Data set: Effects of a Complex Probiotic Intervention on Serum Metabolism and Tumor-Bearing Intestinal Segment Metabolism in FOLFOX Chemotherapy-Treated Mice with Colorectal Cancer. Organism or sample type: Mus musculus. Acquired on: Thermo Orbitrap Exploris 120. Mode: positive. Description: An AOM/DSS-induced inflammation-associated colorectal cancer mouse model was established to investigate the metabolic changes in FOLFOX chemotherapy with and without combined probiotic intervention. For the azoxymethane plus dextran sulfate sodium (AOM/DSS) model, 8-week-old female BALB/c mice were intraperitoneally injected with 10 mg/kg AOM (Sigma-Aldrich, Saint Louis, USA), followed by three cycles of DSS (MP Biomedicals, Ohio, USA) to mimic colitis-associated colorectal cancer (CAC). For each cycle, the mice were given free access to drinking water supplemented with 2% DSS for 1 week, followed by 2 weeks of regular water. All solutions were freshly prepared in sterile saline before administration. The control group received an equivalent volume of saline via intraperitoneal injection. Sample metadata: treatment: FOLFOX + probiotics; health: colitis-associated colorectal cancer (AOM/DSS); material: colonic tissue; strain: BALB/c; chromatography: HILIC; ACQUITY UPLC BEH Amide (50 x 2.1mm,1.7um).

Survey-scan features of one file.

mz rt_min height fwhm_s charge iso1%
131.094 1.87 9.2e5 5 - -
1067.702 1.87 8.8e5 3 - -
534.353 1.87 8.6e5 4 - -
535.353 1.87 8.0e5 3 - -
116.192 1.87 5.8e5 3 - -
606.362 1.87 5.6e5 3 - -
534.847 1.87 5.3e5 3 - -
130.840 1.87 4.2e5 3 - -
835.530 1.87 4.2e5 3 - -
464.336 1.88 2.5e6 4 1 46
580.409 1.88 1.8e6 3 - -
410.266 1.88 1.4e6 3 - -
706.378 1.88 1.3e6 3 - -
564.440 1.88 1.2e6 5 - -
530.325 1.88 8.2e5 3 - -
1031.697 1.88 8.2e5 3 - -
650.460 1.88 6.5e5 6 - -
784.378 1.88 5.4e5 5 - -
648.448 1.88 5.3e5 3 - -
131.090 1.88 3.9e5 3 - -
466.352 1.89 2.5e6 3 1 30
538.424 1.89 2.4e6 4 1 45
1041.684 1.89 1.6e6 5 1 81
386.289 1.89 1.3e6 3 - -
532.338 1.89 1.0e6 4 - -
130.590 1.89 7.2e5 4 - -
342.177 1.89 4.7e5 5 - -
542.320 1.91 2.9e6 4 1 29
1003.665 1.91 2.8e6 3 - -
237.123 1.91 2.8e6 4 1 11
1005.686 1.91 2.6e6 3 - -
138.043 1.91 1.8e6 7 - -
536.409 1.91 1.2e6 3 - -
462.320 1.91 5.6e5 3 - -
774.404 1.91 3.5e5 3 - -
506.324 1.92 3.1e6 4 1 32
558.296 1.92 2.5e6 3 1 23
1001.654 1.92 2.2e6 3 1 58
478.328 1.92 1.6e6 5 - -
384.273 1.92 1.4e6 3 - -
